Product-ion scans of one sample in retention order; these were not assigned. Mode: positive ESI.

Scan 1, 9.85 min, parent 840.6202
184.0729; 999 / 782.5691; 250 / 185.0748; 140
783.5729; 130 / 838.6494; 75 / 784.5692; 63
480.1069; 56 / 653.5331; 55 / 838.5573; 55
321.2415; 50 / 263.0446; 47 / 645.6365; 42
836.6091; 42 / 70.0858; 41

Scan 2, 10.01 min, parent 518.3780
361.1933; 999 / 417.2567; 540 / 362.1949; 343
418.2569; 339 / 264.2751; 228 / 473.3293; 219
305.1336; 210 / 306.1327; 159 / 515.4402; 151
474.3230; 128 / 515.3951; 118 / 98.0749; 115
125.0694; 112 / 270.2810; 111

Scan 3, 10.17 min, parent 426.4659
426.4638; 999 / 244.2649; 367 / 226.2509; 348
324.3286; 281 / 287.2851; 171 / 214.1791; 164
283.1291; 164 / 325.3270; 161 / 384.3871; 159
242.2531; 150 / 101.0678; 148 / 200.1228; 148
236.0589; 145 / 137.1382; 138

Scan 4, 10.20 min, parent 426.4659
426.4676; 999 / 324.3290; 577 / 214.1796; 422
424.4182; 336 / 244.2631; 230 / 383.1641; 225
155.1082; 166 / 158.0807; 166 / 325.3338; 148
253.2470; 144 / 230.1378; 139 / 410.2692; 137
168.1663; 128 / 215.1885; 126

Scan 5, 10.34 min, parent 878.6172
536.5017; 999 / 518.4938; 794 / 264.2675; 378
305.9762; 317 / 698.5496; 262 / 699.5569; 243
507.4982; 227 / 861.6276; 217 / 537.5029; 198
577.5115; 194 / 184.0747; 187 / 268.0059; 177
506.5310; 163 / 285.0038; 161

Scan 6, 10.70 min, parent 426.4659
426.4669; 999 / 324.3253; 316 / 226.2515; 235
109.0992; 172 / 408.1788; 161 / 197.1086; 150
45.9056; 148 / 133.0994; 146 / 387.2964; 133
409.4715; 133 / 137.1337; 131 / 256.2328; 131
268.2942; 126 / 91.0532; 124

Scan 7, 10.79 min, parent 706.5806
184.0737; 999 / 185.0763; 202 / 239.2361; 114
565.5508; 83 / 563.5073; 73 / 607.3820; 72
605.5600; 67 / 607.4175; 66 / 205.1078; 65
335.2532; 64 / 422.3015; 64 / 566.5692; 63
98.1040; 61 / 704.7959; 59

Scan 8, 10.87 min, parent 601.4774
601.4802; 999 / 321.2387; 355 / 251.0814; 152
273.1864; 142 / 123.1188; 140 / 599.6166; 140
203.1087; 135 / 117.0670; 133 / 280.3028; 133
109.0720; 131 / 150.0915; 125 / 356.1930; 125
283.2760; 123 / 247.2096; 119

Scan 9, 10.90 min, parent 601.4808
601.4766; 999 / 321.2388; 478 / 118.0836; 221
124.0839; 171 / 322.2381; 153 / 166.1000; 152
243.1229; 150 / 161.1343; 137 / 321.2793; 136
599.3905; 127 / 125.0667; 118 / 372.2236; 112
451.2326; 111 / 132.0988; 109

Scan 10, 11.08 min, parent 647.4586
264.2675; 999 / 647.4603; 235 / 265.2705; 214
333.2029; 194 / 95.0866; 165 / 282.2755; 136
262.2560; 127 / 147.1202; 111 / 283.2762; 110
98.9843; 109 / 645.5441; 109 / 347.1803; 106
645.4691; 106 / 391.0133; 103

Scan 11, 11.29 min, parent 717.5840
184.0733; 999 / 185.0778; 120 / 575.5021; 108
577.5165; 100 / 578.5371; 96 / 574.4973; 93
579.5391; 87 / 125.0938; 81 / 264.2753; 74
184.1041; 70 / 126.0672; 70 / 538.5469; 63
135.9769; 61 / 576.5078; 61

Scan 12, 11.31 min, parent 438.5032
438.5043; 999 / 214.2516; 75 / 107.0471; 56
436.3170; 51 / 129.1005; 48 / 122.0663; 47
109.0701; 45 / 244.2716; 45 / 219.1363; 44
372.6540; 44 / 91.0532; 40 / 399.9912; 40
255.2028; 40 / 357.1509; 40

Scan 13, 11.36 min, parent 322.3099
322.3130; 999 / 149.0950; 174 / 93.0676; 132
160.0968; 120 / 138.1178; 112 / 159.0772; 106
247.1445; 104 / 97.0518; 102 / 262.1628; 102
110.0560; 101 / 131.0889; 101 / 95.0607; 94
139.0702; 94 / 210.2302; 94

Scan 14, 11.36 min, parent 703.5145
703.5140; 999 / 184.0732; 704 / 264.2705; 276
591.3897; 263 / 605.5501; 238 / 309.2810; 179
701.6269; 169 / 606.5574; 158 / 127.1527; 154
393.3363; 152 / 166.0953; 146 / 701.5464; 145
682.5402; 139 / 124.0825; 131

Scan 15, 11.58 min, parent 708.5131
663.4594; 999 / 607.3923; 794 / 184.0741; 524
495.2691; 405 / 551.3321; 380 / 608.3926; 317
496.2754; 270 / 247.2112; 245 / 664.4547; 227
552.3384; 223 / 264.2689; 216 / 705.5114; 216
665.4639; 209 / 609.3980; 203

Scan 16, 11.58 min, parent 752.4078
709.3815; 999 / 710.3840; 813 / 711.3812; 797
712.3810; 259 / 184.0754; 258 / 617.5129; 134
713.3862; 102 / 608.5618; 99 / 612.5374; 99
607.5638; 90 / 240.0587; 84 / 565.8193; 84
287.2316; 82 / 164.0049; 81

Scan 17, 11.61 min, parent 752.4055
709.3796; 999 / 711.3790; 867 / 710.3815; 604
712.3831; 252 / 750.4043; 174 / 185.0737; 157
607.3835; 157 / 227.1949; 154 / 184.0769; 142
606.5546; 135 / 613.5208; 125 / 159.1446; 124
713.3768; 119 / 611.5315; 115

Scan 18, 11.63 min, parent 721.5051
184.0728; 999 / 685.4313; 225 / 663.4482; 145
605.5539; 127 / 607.3929; 117 / 551.3328; 104
608.4088; 90 / 185.0756; 82 / 495.2717; 71
578.5143; 69 / 664.4440; 68 / 309.2841; 63
184.1022; 60 / 191.1813; 59

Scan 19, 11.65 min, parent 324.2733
324.2729; 999 / 112.0175; 244 / 182.1007; 227
105.0756; 156 / 79.0544; 128 / 84.0825; 127
95.0490; 125 / 130.1210; 114 / 263.1160; 112
99.0110; 110 / 273.0817; 110 / 218.9007; 107
232.8295; 107 / 126.0335; 105

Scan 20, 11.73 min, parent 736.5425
184.0727; 999 / 185.0745; 141 / 607.3961; 128
734.5750; 112 / 599.5012; 104 / 174.0714; 52
551.3268; 50 / 593.5411; 48 / 733.5203; 48
86.0977; 45 / 265.1513; 43 / 371.2390; 43
132.1007; 42 / 156.0404; 42

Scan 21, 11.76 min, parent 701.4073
701.4071; 999 / 562.5305; 332 / 184.0733; 316
227.2038; 201 / 698.9998; 185 / 564.5273; 149
495.2549; 143 / 561.5264; 141 / 479.2573; 139
532.4613; 135 / 605.5575; 133 / 113.1260; 129
306.2811; 129 / 646.4895; 129

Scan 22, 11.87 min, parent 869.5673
207.1216; 999 / 208.1058; 623 / 208.1279; 259
150.0628; 257 / 209.1138; 254 / 165.1143; 215
205.1424; 198 / 173.1652; 159 / 211.1013; 154
206.1001; 151 / 204.1445; 149 / 205.1052; 147
205.0826; 144 / 250.0401; 144

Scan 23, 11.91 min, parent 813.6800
184.0730; 999 / 152.0812; 256 / 150.1032; 241
185.0762; 154 / 149.0816; 153 / 148.0882; 149
810.5971; 130 / 151.1220; 91 / 635.6344; 91
809.6064; 80 / 810.6567; 78 / 151.0878; 77
811.6006; 77 / 152.1101; 75

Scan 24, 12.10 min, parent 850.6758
850.6757; 999 / 190.1368; 315 / 355.0720; 307
372.0985; 289 / 188.1184; 262 / 190.1134; 229
847.6263; 196 / 258.1553; 194 / 185.0854; 191
706.6244; 189 / 429.0782; 186 / 182.8503; 166
225.0583; 164 / 371.1012; 164

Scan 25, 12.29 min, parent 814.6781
184.0726; 999 / 264.2701; 227 / 616.6005; 192
282.2838; 118 / 265.2716; 107 / 617.6266; 96
810.6555; 86 / 634.6121; 86 / 796.6742; 83
185.0766; 80 / 617.5925; 78 / 635.6154; 76
811.6310; 75 / 370.3632; 72

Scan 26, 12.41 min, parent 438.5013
438.5076; 999 / 181.1633; 167 / 181.1312; 165
131.1595; 163 / 389.2077; 158 / 150.0869; 156
102.0729; 145 / 120.0803; 142 / 235.2108; 142
123.0831; 140 / 180.0840; 140 / 161.1195; 136
245.2325; 127 / 365.2354; 127

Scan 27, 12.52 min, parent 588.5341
588.5353; 999 / 454.4910; 301 / 543.4153; 301
532.4519; 279 / 195.1738; 256 / 523.4724; 239
139.1078; 223 / 586.5500; 223 / 84.9763; 216
334.2905; 210 / 219.1011; 206 / 585.4963; 206
321.2099; 203 / 452.4771; 203

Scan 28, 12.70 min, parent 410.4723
410.4719; 999 / 203.1087; 75 / 363.2582; 67
105.0735; 66 / 265.2677; 65 / 155.1477; 63
124.9956; 62 / 203.1389; 62 / 228.2358; 62
249.1919; 62 / 158.1469; 61 / 299.2325; 61
191.1372; 60 / 295.2980; 60

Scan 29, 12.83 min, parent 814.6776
184.0737; 999 / 616.5980; 450 / 264.2679; 400
634.6095; 253 / 247.2411; 197 / 617.6033; 189
252.2650; 181 / 207.9984; 139 / 604.6173; 126
797.6653; 124 / 127.0380; 120 / 796.6693; 117
282.2794; 113 / 332.3014; 110

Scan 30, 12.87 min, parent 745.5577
603.5332; 999 / 604.5367; 430 / 184.0737; 364
605.5458; 357 / 95.0845; 84 / 306.2815; 77
97.0993; 74 / 606.5495; 69 / 137.1325; 64
185.0728; 58 / 600.5081; 57 / 339.2899; 53
263.2361; 53 / 227.2008; 51

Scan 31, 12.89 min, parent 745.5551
603.5328; 999 / 184.0727; 628 / 605.5439; 354
604.5378; 306 / 606.5489; 180 / 600.5076; 143
339.2882; 139 / 337.2726; 86 / 123.1225; 73
601.5138; 67 / 385.2727; 64 / 133.1013; 64
263.2334; 62 / 340.2986; 61

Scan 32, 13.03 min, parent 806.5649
184.0744; 999 / 146.9834; 156 / 749.5099; 131
804.5728; 122 / 622.4978; 107 / 625.5095; 107
577.5082; 94 / 621.4882; 84 / 557.5135; 82
746.4894; 80 / 806.5614; 78 / 626.5200; 73
524.6554; 72 / 604.5616; 68

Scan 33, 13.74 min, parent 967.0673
922.0059; 999 / 854.1563; 156 / 684.4791; 150
923.0211; 148 / 895.2537; 140 / 667.5325; 138
355.0086; 130 / 618.3826; 130 / 638.5441; 128
843.4020; 126 / 924.1979; 116 / 787.8326; 114
775.3898; 108 / 720.1772; 106

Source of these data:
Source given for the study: Homo sapiens
Instrument: maXis
Study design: Co-cultures of cystic fibrosis sputum samples with fermented food samples were grown in the WinCF system. Designs include fermented foods alone, sputum alone, sputum with food, and fermented foods at varying pH.
Food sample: FF6
Material: fermented food
Title: CF Sputum vs. Food
Keywords: sputum
Repository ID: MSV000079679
